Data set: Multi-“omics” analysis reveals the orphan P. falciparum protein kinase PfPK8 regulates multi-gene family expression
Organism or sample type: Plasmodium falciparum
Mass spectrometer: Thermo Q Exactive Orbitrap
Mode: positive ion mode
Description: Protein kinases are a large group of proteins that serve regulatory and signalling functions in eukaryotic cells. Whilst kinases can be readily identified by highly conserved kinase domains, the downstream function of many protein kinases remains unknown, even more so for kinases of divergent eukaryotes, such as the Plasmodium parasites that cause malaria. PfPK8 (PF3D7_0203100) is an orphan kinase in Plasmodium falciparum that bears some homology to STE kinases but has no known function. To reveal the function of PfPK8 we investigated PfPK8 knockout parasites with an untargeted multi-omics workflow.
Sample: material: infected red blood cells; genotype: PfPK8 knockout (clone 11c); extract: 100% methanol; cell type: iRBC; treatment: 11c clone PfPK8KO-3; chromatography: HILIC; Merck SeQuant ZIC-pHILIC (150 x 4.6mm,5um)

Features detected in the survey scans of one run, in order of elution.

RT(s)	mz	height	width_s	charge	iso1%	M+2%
382	606.554	3.3e5	7	-	-	-
382	880.591	3.0e5	11	-	-	-
382	1032.819	1.4e5	6	-	-	-
382	313.248	1.3e5	10	-	-	-
382	190.107	1.2e5	16	-	-	-
382	304.175	1.1e5	10	-	-	-
383	185.128	2.0e5	25	-	-	-
383	643.604	1.2e5	20	-	-	-
383	818.721	1.2e5	10	-	-	-
384	87.735	9.3e5	16	-	-	-
384	87.400	8.7e5	7	-	-	-
384	886.785	4.5e5	71	-	-	-
384	883.609	4.5e5	9	-	-	-
384	87.176	3.1e5	12	-	-	-
384	798.537	1.1e5	9	-	-	-
384	946.786	2.8e5	12	-	-	-
384	250.188	2.6e5	24	-	-	-
384	759.632	1.8e5	17	-	-	-
384	401.341	1.3e5	10	-	-	-
385	793.561	2.2e5	7	-	-	-
386	814.561	1.2e5	7	-	-	-
387	87.847	2.7e5	10	-	-	-
387	97.198	2.3e5	36	-	-	-
387	892.737	2.2e5	28	-	-	-
387	984.274	2.0e5	12	-	-	-
388	852.791	4.2e5	6	-	-	-
388	863.789	3.7e5	64	-	-	-
388	86.066	3.1e5	7	-	-	-
388	889.804	2.8e5	5	-	-	-
388	658.539	1.3e5	8	-	-	-
388	833.239	1.2e5	18	-	-	-
389	920.767	5.6e5	68	-	-	-
389	788.770	3.3e5	13	-	-	-
389	884.769	3.0e5	51	-	-	-
389	761.735	2.6e5	10	1	56	-
389	130.966	2.3e5	8	-	-	-
389	834.240	2.2e5	6	-	-	-
389	663.573	2.0e5	5	-	-	-
390	760.397	2.6e5	12	-	-	-
390	859.758	1.9e5	7	-	-	-
391	87.400	6.0e5	30	-	-	-
391	302.305	3.2e5	22	-	-	-
392	97.198	1.6e5	5	-	-	-
392	246.133	1.0e5	24	-	-	-
393	315.283	2.8e5	4	-	-	-
393	918.751	2.2e5	7	-	-	-
393	104.070	2.1e5	10	-	-	-
393	869.742	2.0e5	32	-	-	-
393	686.572	2.0e5	16	-	-	-
393	101.071	2.0e5	12	-	-	-
393	215.128	1.4e5	12	-	-	-
393	797.585	1.2e5	13	-	-	-
393	206.139	1.1e5	5	-	-	-
393	115.075	1.1e5	21	-	-	-
394	761.441	2.5e5	8	-	-	-
394	99.865	1.7e5	20	-	-	-
395	172.169	2.1e5	16	-	-	-
395	265.179	1.6e5	13	-	-	-
396	948.799	4.8e5	59	-	-	-
396	87.175	2.1e5	4	-	-	-
398	314.280	8.7e5	47	-	-	-
398	760.703	3.7e5	8	-	-	-
398	1207.323	2.5e5	25	-	-	-
398	97.198	1.9e5	4	-	-	-
399	925.805	9.8e5	84	-	-	-
399	87.735	7.2e5	8	-	-	-
399	847.757	6.6e5	70	-	-	-
399	895.757	4.8e5	28	-	-	-
399	824.762	3.0e5	4	-	-	-
399	788.460	2.5e5	12	-	-	-
399	87.511	2.5e5	20	-	-	-
399	90.409	2.4e5	10	-	-	-
399	865.803	2.3e5	11	-	-	-
399	947.787	2.2e5	10	-	-	-
399	97.422	2.2e5	12	-	-	-
399	87.847	1.9e5	6	-	-	-
399	798.537	1.6e5	14	-	-	-
400	879.817	5.0e5	59	1	18	-
400	921.772	4.3e5	56	-	-	-
400	845.741	3.7e5	17	-	-	-
400	928.826	3.2e5	40	-	-	-
400	821.742	3.0e5	11	-	-	-
400	1133.308	2.0e5	10	-	-	-
400	90.633	2.0e5	17	-	-	-
401	834.754	3.5e5	45	1	27	-
401	530.282	1.5e5	13	-	-	-
402	378.211	3.0e5	11	-	-	-
402	284.222	2.1e5	12	-	-	-
402	336.201	1.9e5	6	-	-	-
402	1004.788	1.5e5	9	-	-	-
402	816.641	1.5e5	10	-	-	-
403	844.737	6.2e5	90	-	-	-
403	888.800	4.6e5	51	-	-	-
403	97.198	2.1e5	12	-	-	-
403	803.634	2.1e5	18	-	-	-
403	87.176	1.9e5	18	-	-	-
403	882.753	1.9e5	4	-	-	-
403	763.530	1.4e5	25	-	-	-
404	922.784	1.1e6	77	1	66	-
404	820.737	3.4e5	58	-	-	-
